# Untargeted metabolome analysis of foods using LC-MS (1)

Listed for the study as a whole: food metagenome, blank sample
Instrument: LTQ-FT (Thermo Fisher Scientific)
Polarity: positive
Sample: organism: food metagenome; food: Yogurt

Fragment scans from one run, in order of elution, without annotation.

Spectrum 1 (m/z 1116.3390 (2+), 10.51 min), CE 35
- VS [> 50 %]: 1996.8534
- S [20–50 %]: 1990.1847 1935.0544
- M [5–20 %]: 1999.7767 1995.6420 1992.9304 1985.1842 1967.0028 1954.9919 1954.2283 1923.5541 1918.1686 1901.5477 1897.2551

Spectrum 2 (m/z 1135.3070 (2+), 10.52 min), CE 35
- VS [> 50 %]: 1988.3854
- S [20–50 %]: 1994.0370 1991.0089 1990.3489 1975.5155 1973.3782 1971.4955 1970.2877 1968.9700 1967.0077 1964.2761 1929.8873 1881.8464
- M [5–20 %]: 1086.3798

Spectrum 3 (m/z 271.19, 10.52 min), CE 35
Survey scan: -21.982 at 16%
- VS [> 50 %]: 253.1934 242.1881
- S [20–50 %]: 254.1445 230.0744 224.9948
- M [5–20 %]: 263.2039 244.1906 235.1798 203.2256 199.8910 134.8548
- W [≤ 5 %]: 211.0630

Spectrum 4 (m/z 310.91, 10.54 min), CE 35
- VS [> 50 %]: 242.8325
- S [20–50 %]: 292.1542
- M [5–20 %]: 274.2216 227.0381
- W [≤ 5 %]: 293.2056 226.2233 185.0936

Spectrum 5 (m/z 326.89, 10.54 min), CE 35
- VS [> 50 %]: 258.7953
- S [20–50 %]: 242.8394 191.0404
- W [≤ 5 %]: 313.1033 309.1329 270.2985

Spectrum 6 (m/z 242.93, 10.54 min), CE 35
- VS [> 50 %]: 174.8070
- M [5–20 %]: 106.8015

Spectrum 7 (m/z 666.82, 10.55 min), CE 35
- VS [> 50 %]: 530.6933
- S [20–50 %]: 648.2846 630.2687 598.6364 468.3469 462.8373
- M [5–20 %]: 649.3132 631.4500 612.2072 582.7763 514.6851 446.7208 432.3356 394.7192

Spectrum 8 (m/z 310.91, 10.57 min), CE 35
- VS [> 50 %]: 242.9379
- M [5–20 %]: 292.1493 227.0838
- W [≤ 5 %]: 274.0834

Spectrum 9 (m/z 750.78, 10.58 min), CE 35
- VS [> 50 %]: 614.6010
- S [20–50 %]: 682.6512 666.6334 598.6797 462.7750
- M [5–20 %]: 704.1459 546.6246 530.7565 394.6757
- W [≤ 5 %]: 732.6745 684.6349 582.8964 531.3847 342.9064

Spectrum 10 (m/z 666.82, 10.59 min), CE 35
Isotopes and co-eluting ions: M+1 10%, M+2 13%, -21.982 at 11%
- VS [> 50 %]: 530.7601
- S [20–50 %]: 598.7228
- M [5–20 %]: 648.3703 630.4118 582.8208 514.8179 468.3213 462.7613 446.8472 394.7552 378.7655
- W [≤ 5 %]: 649.3766

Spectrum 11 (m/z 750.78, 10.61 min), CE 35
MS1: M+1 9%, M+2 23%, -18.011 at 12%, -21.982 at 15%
- VS [> 50 %]: 614.6039
- S [20–50 %]: 682.5998 666.7183 598.5886 478.7997
- M [5–20 %]: 546.7497 530.7181 462.7328
- W [≤ 5 %]: 547.4789 478.1232 446.9048 410.4600

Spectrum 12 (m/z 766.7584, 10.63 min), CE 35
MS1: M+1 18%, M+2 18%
- VS [> 50 %]: 682.5649 630.6212 614.6856 478.7988
- S [20–50 %]: 698.5798 546.7407 494.6603
- M [5–20 %]: 598.7981 562.7777 530.8922 462.8945 394.7524
- W [≤ 5 %]: 631.3071 410.9611

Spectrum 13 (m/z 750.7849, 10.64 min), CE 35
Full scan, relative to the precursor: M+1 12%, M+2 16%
- VS [> 50 %]: 614.7007
- S [20–50 %]: 682.6262 666.6617 598.6932 462.7559
- M [5–20 %]: 546.7424 530.7709
- W [≤ 5 %]: 378.8079

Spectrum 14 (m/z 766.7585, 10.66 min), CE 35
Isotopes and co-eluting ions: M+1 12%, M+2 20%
- VS [> 50 %]: 682.6624 630.6943 614.6799
- S [20–50 %]: 698.8002 546.8115 494.6541 478.8199 462.7684
- M [5–20 %]: 630.0881 562.7554 410.8388
- W [≤ 5 %]: 697.5074 530.9949 394.7107

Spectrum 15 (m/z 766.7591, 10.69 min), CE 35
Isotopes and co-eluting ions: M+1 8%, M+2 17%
- VS [> 50 %]: 682.7097 630.5676 614.6782
- S [20–50 %]: 698.4173 546.5695 478.6727
- M [5–20 %]: 598.7598 562.5360 530.7179 494.7596 394.9081 326.9169
- W [≤ 5 %]: 736.9172 342.6880

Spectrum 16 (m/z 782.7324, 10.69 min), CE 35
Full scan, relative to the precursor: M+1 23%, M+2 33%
- VS [> 50 %]: 698.5561 630.5986
- S [20–50 %]: 714.5234 646.7421
- M [5–20 %]: 646.1174 618.4745 614.8394 562.7145 546.7245 510.7961 494.6818 478.7305
- W [≤ 5 %]: 764.3807 735.7617

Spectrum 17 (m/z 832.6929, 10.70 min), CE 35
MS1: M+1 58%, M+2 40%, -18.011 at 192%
- VS [> 50 %]: 750.6203
- S [20–50 %]: 762.4298 698.5224 682.8082 614.5462
- M [5–20 %]: 818.5721 766.8427 689.8068 637.4786 623.4139 575.7914 546.5396 530.9090 248.2410

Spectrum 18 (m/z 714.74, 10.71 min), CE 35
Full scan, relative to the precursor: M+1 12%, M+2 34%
- VS [> 50 %]: 630.5795 562.6247
- S [20–50 %]: 646.4571 578.5930 494.7552 478.7773
- M [5–20 %]: 546.7670 426.7354 410.7111
- W [≤ 5 %]: 691.3388 510.6214 462.7837 441.8323 274.9336

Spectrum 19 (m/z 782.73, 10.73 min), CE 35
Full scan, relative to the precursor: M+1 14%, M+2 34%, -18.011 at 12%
- VS [> 50 %]: 698.7144 646.6410 630.6406 494.7048
- S [20–50 %]: 714.4825 614.6624 562.6135 546.6436
- M [5–20 %]: 698.0948 646.0176 578.6014
- W [≤ 5 %]: 759.1219 462.8845 359.2936

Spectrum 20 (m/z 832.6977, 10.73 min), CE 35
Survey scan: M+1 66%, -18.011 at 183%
- VS [> 50 %]: 750.5929 698.6440 682.7612
- S [20–50 %]: 766.6738 614.6186 562.7147 546.5793
- M [5–20 %]: 682.0198 666.6913 630.7132 598.6796 530.7755 478.7925 462.8829

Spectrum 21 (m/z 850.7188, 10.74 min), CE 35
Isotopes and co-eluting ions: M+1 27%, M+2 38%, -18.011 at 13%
- VS [> 50 %]: 782.5776 766.7458 689.4005
- S [20–50 %]: 714.8986 714.2231 698.1093 671.5247 653.2718 646.8251 597.7643 562.5726 546.8735 543.5211 527.2166

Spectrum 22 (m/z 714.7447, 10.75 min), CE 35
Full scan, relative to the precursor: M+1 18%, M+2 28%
- VS [> 50 %]: 630.6025 562.6906
- S [20–50 %]: 646.5911 578.5555 478.8145
- M [5–20 %]: 667.8383 546.8088 426.8021 410.6628
- W [≤ 5 %]: 691.4796 645.9871 510.5814 342.8719 274.9059

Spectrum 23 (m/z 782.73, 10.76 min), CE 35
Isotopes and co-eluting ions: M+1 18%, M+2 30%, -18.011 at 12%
- VS [> 50 %]: 699.0605 646.6763 618.2556 580.5767
- S [20–50 %]: 764.8356 737.2087 735.6381 698.3358 524.4193 366.0693
- M [5–20 %]: 623.3961 614.4750 491.2675 416.7013

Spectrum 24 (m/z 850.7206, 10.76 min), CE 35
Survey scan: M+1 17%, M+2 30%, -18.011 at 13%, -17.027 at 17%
- VS [> 50 %]: 782.6917 766.8254
- S [20–50 %]: 803.9263 791.2930 761.2035 714.5809 698.6129 670.8780 630.8975
- M [5–20 %]: 629.3318 614.7582 613.4670 527.2792 365.2949

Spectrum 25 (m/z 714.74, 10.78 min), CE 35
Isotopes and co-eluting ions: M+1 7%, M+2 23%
- VS [> 50 %]: 630.7120 562.6001
- S [20–50 %]: 646.5355 578.5909 478.6898
- M [5–20 %]: 630.0884 546.7038 510.7058 426.7440 410.6741
- W [≤ 5 %]: 691.3724 667.7672 577.9692 462.7978

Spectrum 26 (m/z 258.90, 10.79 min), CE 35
- VS [> 50 %]: 190.7915 122.7852
- W [≤ 5 %]: 174.9637

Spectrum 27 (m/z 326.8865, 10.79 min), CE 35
- VS [> 50 %]: 258.7865
- S [20–50 %]: 242.8170
- M [5–20 %]: 190.9022

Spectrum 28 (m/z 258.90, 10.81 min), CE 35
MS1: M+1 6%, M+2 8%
- VS [> 50 %]: 190.8197 122.8075

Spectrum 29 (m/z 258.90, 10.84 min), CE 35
- VS [> 50 %]: 190.8156 122.7899

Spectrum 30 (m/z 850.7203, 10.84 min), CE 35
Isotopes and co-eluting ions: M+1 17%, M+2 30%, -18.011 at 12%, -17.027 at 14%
- VS [> 50 %]: 791.4498 783.4302 766.8371 714.3511 630.8815 509.3621
- S [20–50 %]: 765.2170 737.4361 698.8242 689.5067 562.7455 546.7856 527.2105 478.9052

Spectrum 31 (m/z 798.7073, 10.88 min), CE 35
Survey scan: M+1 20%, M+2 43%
- VS [> 50 %]: 730.4537 714.9033 646.6990
- S [20–50 %]: 630.6596 394.8610
- M [5–20 %]: 661.9429 494.5432

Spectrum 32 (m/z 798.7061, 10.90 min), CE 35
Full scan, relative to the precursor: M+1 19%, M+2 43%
- VS [> 50 %]: 714.6615
- S [20–50 %]: 757.1472 730.5698 669.3080 578.7873
- M [5–20 %]: 753.0925 731.1993 646.5667 594.8078 510.6790 499.2010 495.0619
- W [≤ 5 %]: 509.4412

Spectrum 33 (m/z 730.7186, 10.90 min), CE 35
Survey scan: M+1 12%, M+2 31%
- VS [> 50 %]: 646.5107
- S [20–50 %]: 684.7236 662.7419 578.4453 494.7784
- M [5–20 %]: 683.8169 661.8289 600.9406 594.4784 562.7277 510.6628 504.5014 426.6901
- W [≤ 5 %]: 518.8309

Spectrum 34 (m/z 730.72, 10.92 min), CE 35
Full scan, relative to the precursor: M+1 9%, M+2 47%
- VS [> 50 %]: 646.5723
- S [20–50 %]: 684.7765 578.8348 494.7893
- M [5–20 %]: 683.9719 662.8132 600.6660 594.7437 578.2263 562.7055 510.7396 504.7427
- W [≤ 5 %]: 426.5084 274.9577

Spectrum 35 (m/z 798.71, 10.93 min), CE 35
- VS [> 50 %]: 714.4787 646.5949
- S [20–50 %]: 752.8919 630.5561
- M [5–20 %]: 752.2269 730.8173 712.7701 668.8453 662.5132 578.5505 573.1680 562.4857 510.7194
- W [≤ 5 %]: 631.1657

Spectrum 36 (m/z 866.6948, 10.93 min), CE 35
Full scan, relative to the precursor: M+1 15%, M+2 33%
- VS [> 50 %]: 782.5866
- S [20–50 %]: 820.6786 799.0334 797.7281 714.2477 640.8298 603.1149
- M [5–20 %]: 747.1711 730.9023 714.9006 708.6226 703.9302 686.2122 612.3907

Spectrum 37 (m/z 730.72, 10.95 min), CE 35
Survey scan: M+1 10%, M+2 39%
- VS [> 50 %]: 684.7796 646.7383 578.5762
- S [20–50 %]: 684.1277 662.5942 594.7451
- M [5–20 %]: 707.3055 646.0159 600.8761 562.5679 510.6799
- W [≤ 5 %]: 526.5381 504.8412 426.4173

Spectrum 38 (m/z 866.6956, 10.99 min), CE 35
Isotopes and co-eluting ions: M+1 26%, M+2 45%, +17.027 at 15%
- VS [> 50 %]: 820.9337 782.7161
- S [20–50 %]: 730.5466 714.5486 646.6291
- M [5–20 %]: 824.9520 820.3087 799.1915 798.5339 698.7194 662.8647 630.6828 578.6063 562.4340

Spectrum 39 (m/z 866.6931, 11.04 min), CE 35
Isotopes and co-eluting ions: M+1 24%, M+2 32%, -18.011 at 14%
- VS [> 50 %]: 782.4443 714.5108
- S [20–50 %]: 820.8314 798.7812 630.6271
- M [5–20 %]: 836.0613 820.1642 801.1001 736.8249 730.5372 698.4216 683.1137 646.8077 578.3813

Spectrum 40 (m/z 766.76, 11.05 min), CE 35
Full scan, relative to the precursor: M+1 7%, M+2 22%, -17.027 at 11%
- VS [> 50 %]: 720.9548 720.0084 682.2844 630.6305
- S [20–50 %]: 715.7226 698.6598 697.9812 682.8980 614.8817 546.7913 478.6698
- M [5–20 %]: 659.4698 494.7809 462.5157

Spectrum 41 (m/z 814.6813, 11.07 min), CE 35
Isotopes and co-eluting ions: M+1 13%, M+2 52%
- VS [> 50 %]: 730.7259
- S [20–50 %]: 768.7263 730.1045 662.5681 646.5969 578.7059
- M [5–20 %]: 791.1782 746.7068 684.7808 678.6424 594.1780 510.6680 494.7565
- W [≤ 5 %]: 526.6683

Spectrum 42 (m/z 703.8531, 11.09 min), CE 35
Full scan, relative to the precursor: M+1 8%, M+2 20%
- VS [> 50 %]: 619.8831
- M [5–20 %]: 657.7892 635.8232 567.8443 551.8165 535.9329
- W [≤ 5 %]: 536.8305 481.9156 416.0540

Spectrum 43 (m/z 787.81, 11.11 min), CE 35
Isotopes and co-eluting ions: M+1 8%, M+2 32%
- VS [> 50 %]: 741.8544 703.7413
- S [20–50 %]: 635.8368 619.9208
- M [5–20 %]: 741.1025 719.5970 703.0417 651.7184 551.8548
- W [≤ 5 %]: 764.1322 745.2935 657.8268 589.8777 567.7789

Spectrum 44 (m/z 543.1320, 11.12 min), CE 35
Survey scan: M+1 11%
- VS [> 50 %]: 496.8900 483.1282 474.7228 374.7624 290.6831
- S [20–50 %]: 524.9966 500.7166 486.7462 406.8055
- M [5–20 %]: 460.0408 452.7160 405.1388 390.9791 380.9822

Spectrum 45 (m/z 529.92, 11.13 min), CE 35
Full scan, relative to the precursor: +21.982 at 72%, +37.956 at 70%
- VS [> 50 %]: 512.8395 511.3063 469.2589
- S [20–50 %]: 445.0023 367.2356 349.2252
- M [5–20 %]: 506.7266 484.1389 470.4111 461.9713 445.7635 365.1995 348.2201 347.2186

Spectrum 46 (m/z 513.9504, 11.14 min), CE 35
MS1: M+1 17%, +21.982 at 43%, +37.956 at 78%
- VS [> 50 %]: 416.0297
- M [5–20 %]: 496.8855 496.1238 430.8348 429.6635 378.0498 292.9216
- W [≤ 5 %]: 359.9266

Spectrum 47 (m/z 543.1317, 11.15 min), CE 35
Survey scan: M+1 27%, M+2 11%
- VS [> 50 %]: 458.7230
- S [20–50 %]: 496.9047
- M [5–20 %]: 525.0712 483.2772 474.8942 450.8273 374.8519
- W [≤ 5 %]: 501.5135 473.7245 384.1488 380.8743 323.1039 290.8134

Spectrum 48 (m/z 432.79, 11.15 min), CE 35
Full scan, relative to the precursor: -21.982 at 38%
- VS [> 50 %]: 386.7493
- W [≤ 5 %]: 414.8249 348.8913

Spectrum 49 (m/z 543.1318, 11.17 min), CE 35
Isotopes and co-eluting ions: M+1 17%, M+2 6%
- VS [> 50 %]: 458.7271
- S [20–50 %]: 496.9645 483.1926
- M [5–20 %]: 525.0399 475.0149 290.7446
- W [≤ 5 %]: 486.7064 452.7711 390.9075 379.7286 368.9381 363.1926 305.2217 260.0174

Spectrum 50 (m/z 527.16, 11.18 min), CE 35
- VS [> 50 %]: 509.2217 467.2531 347.1121
- S [20–50 %]: 365.1871
- M [5–20 %]: 468.2821 407.2640 358.6553
- W [≤ 5 %]: 510.3456 480.8694 375.0051 352.8743 305.2399 290.8421 203.0344

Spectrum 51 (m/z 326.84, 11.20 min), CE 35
- VS [> 50 %]: 280.7862 258.9360
- S [20–50 %]: 229.1336 215.1621
- M [5–20 %]: 269.7495 250.9962 234.0038

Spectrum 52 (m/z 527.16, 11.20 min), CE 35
- VS [> 50 %]: 509.2628 467.2886 365.2282 347.2449
- M [5–20 %]: 468.3105 407.1784 203.0388
- W [≤ 5 %]: 510.2868 480.8704 458.6653 358.6599 352.9351 305.2147 290.8347

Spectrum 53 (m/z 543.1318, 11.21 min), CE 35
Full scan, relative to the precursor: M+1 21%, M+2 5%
- VS [> 50 %]: 526.6776
- S [20–50 %]: 483.3474 459.7067
- M [5–20 %]: 525.3799 521.6070 520.5975 502.1932 484.2638 475.7501 460.9164 408.1026 375.9705 368.7427 357.7226

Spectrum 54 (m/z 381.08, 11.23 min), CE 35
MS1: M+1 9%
- VS [> 50 %]: 296.7651
- S [20–50 %]: 334.8637
- M [5–20 %]: 212.9397

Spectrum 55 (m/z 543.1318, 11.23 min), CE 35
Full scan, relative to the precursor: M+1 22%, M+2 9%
- VS [> 50 %]: 526.6761 459.8362
- S [20–50 %]: 483.2658 460.8765
- M [5–20 %]: 502.3859 488.8478 484.3810
- W [≤ 5 %]: 520.8930 506.8146 394.7764 381.0662 368.7936 363.0335 336.9608

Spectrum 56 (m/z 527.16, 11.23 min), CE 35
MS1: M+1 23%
- VS [> 50 %]: 509.2581 467.2523 347.1318
- S [20–50 %]: 365.2156
- M [5–20 %]: 480.7926 468.3536 407.2502 358.7534 290.8274
- W [≤ 5 %]: 510.3110 374.7471 366.2068 305.1075 202.9934

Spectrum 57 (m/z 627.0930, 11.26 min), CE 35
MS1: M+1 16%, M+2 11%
- VS [> 50 %]: 581.1213
- S [20–50 %]: 543.3206 542.6443
- M [5–20 %]: 520.9001 461.0291
- W [≤ 5 %]: 608.8632 580.3760 488.7112 419.0647

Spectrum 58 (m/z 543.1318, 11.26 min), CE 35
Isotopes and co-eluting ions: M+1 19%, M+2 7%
- VS [> 50 %]: 459.8142
- S [20–50 %]: 526.6677 525.1378 483.2725 460.9131
- M [5–20 %]: 484.3116 458.8021 408.0628 375.6914 370.8160 363.0982
- W [≤ 5 %]: 498.6960 423.3552 402.1246

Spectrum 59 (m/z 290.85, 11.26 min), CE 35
- VS [> 50 %]: 206.8468

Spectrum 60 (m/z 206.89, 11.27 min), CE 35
- VS [> 50 %]: 122.8947

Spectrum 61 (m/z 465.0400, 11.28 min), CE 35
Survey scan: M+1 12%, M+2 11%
- VS [> 50 %]: 418.9689 381.1704
- M [5–20 %]: 418.3559 358.9263
- W [≤ 5 %]: 239.0113

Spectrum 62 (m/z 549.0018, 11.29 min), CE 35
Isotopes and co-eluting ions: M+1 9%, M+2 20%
- VS [> 50 %]: 502.9167 383.0320
- S [20–50 %]: 464.9252 442.6997 381.2058
- M [5–20 %]: 502.3096 441.9401 412.8144 382.4299
- W [≤ 5 %]: 525.3045 340.7096 322.9396

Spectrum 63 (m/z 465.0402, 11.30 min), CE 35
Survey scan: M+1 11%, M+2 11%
- VS [> 50 %]: 418.9585 381.2219
- M [5–20 %]: 358.7749
- W [≤ 5 %]: 239.0139

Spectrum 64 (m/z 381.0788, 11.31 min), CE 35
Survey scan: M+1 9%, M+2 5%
- VS [> 50 %]: 370.4343 321.2578

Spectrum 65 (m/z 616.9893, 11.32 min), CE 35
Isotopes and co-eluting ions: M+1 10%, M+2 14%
- VS [> 50 %]: 543.2863 471.4148
- M [5–20 %]: 532.4919 453.3453
- W [≤ 5 %]: 599.4333 598.4179 572.8558 526.9416 508.9445 496.9902 461.2382 435.4744 394.7012 215.9757

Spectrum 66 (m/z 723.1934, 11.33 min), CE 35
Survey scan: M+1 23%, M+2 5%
- VS [> 50 %]: 691.5439
- S [20–50 %]: 703.1974 663.4020 658.9167 649.9759 633.4941 632.8317 536.3325 532.9557 526.3380 515.1707 491.0380 457.1953
- M [5–20 %]: 705.0672

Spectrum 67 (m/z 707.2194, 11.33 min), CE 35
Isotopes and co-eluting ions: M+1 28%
- VS [> 50 %]: 365.1954

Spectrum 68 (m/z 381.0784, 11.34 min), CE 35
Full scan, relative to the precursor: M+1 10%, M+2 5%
- VS [> 50 %]: 363.2190

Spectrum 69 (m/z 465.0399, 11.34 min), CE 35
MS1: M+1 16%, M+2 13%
- VS [> 50 %]: 381.0834
- S [20–50 %]: 418.9886
- M [5–20 %]: 358.6645
- W [≤ 5 %]: 238.7965

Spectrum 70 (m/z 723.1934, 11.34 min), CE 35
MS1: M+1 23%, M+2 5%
- VS [> 50 %]: 381.1042

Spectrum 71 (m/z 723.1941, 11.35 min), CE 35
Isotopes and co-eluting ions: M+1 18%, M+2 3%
- VS [> 50 %]: 381.1952
- M [5–20 %]: 704.4125 318.3900
- W [≤ 5 %]: 690.4714 638.4637 380.2051 376.1911

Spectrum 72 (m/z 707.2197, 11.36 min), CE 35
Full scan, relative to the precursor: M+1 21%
- VS [> 50 %]: 365.1823

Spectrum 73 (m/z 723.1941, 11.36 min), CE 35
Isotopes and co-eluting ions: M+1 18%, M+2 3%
- VS [> 50 %]: 381.1224

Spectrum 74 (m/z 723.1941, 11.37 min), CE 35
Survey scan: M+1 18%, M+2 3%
- VS [> 50 %]: 383.4195
- S [20–50 %]: 708.6464
- M [5–20 %]: 695.7089 381.8119
- W [≤ 5 %]: 537.8015

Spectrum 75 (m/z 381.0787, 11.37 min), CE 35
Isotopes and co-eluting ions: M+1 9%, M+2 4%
- VS [> 50 %]: 218.8771 128.4400

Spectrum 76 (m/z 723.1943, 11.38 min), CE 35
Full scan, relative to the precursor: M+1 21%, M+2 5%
- VS [> 50 %]: 381.0889
- W [≤ 5 %]: 540.8880 248.0319

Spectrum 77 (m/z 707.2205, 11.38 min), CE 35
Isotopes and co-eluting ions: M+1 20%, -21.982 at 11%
- VS [> 50 %]: 365.1670

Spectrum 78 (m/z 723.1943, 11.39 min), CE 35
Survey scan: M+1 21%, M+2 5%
- VS [> 50 %]: 381.0983

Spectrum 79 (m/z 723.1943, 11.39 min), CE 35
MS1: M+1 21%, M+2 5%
- VS [> 50 %]: 383.1605
- S [20–50 %]: 381.2408
- M [5–20 %]: 382.0064 323.7121
- W [≤ 5 %]: 665.1459

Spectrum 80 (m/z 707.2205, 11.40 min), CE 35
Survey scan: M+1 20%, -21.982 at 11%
- VS [> 50 %]: 365.1453

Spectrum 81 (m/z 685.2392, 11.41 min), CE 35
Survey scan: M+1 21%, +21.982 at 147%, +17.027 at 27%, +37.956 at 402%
- VS [> 50 %]: 599.5318 489.2620

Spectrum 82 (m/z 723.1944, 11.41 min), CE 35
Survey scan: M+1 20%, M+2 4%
- VS [> 50 %]: 383.2171 382.0374 381.0901
- M [5–20 %]: 664.2795 608.0523 585.6913 525.4744
- W [≤ 5 %]: 667.5275 665.4428 625.2424

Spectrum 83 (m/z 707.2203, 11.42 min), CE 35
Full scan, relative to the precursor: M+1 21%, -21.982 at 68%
- VS [> 50 %]: 365.1686
- M [5–20 %]: 366.2515
- W [≤ 5 %]: 647.2293

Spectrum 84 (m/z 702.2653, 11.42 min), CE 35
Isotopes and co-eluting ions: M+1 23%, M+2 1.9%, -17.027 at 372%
- VS [> 50 %]: 685.1150 655.7049 447.4380
- S [20–50 %]: 419.3346 381.9350

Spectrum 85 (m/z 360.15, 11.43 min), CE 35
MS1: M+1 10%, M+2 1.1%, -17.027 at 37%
- VS [> 50 %]: 342.9485 307.0115
- S [20–50 %]: 275.9987
- M [5–20 %]: 294.2870 180.9084

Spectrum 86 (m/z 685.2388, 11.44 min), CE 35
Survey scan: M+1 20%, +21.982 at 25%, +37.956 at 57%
- VS [> 50 %]: 667.2328 505.2325 504.4688 324.9204
- S [20–50 %]: 459.2912

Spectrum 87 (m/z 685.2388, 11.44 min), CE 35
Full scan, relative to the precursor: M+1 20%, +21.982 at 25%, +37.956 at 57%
- VS [> 50 %]: 666.9636 342.9601
- S [20–50 %]: 649.1824 486.8962 324.9941
- M [5–20 %]: 668.6043 667.9204 649.8386 647.6663 515.3464 504.8433 487.9890 468.7957 344.3227

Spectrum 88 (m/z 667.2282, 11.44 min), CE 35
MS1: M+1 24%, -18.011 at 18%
- VS [> 50 %]: 649.0735
- S [20–50 %]: 486.5900 343.0406
- M [5–20 %]: 487.2958 324.6776

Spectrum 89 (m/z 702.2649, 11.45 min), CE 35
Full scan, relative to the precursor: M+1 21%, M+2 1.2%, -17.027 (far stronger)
- VS [> 50 %]: 684.7571
- S [20–50 %]: 503.5220 367.3215
- M [5–20 %]: 366.2072 353.1705 324.9819

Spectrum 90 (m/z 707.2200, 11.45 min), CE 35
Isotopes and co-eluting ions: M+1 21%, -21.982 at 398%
- VS [> 50 %]: 365.2031
- S [20–50 %]: 366.2762
- W [≤ 5 %]: 647.4504

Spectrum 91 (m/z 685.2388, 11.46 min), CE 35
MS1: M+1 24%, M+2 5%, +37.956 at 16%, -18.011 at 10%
- VS [> 50 %]: 666.9517
- S [20–50 %]: 342.9508 325.0690
- M [5–20 %]: 519.5746 450.9435 306.9250 287.8508 276.2588
- W [≤ 5 %]: 649.1782
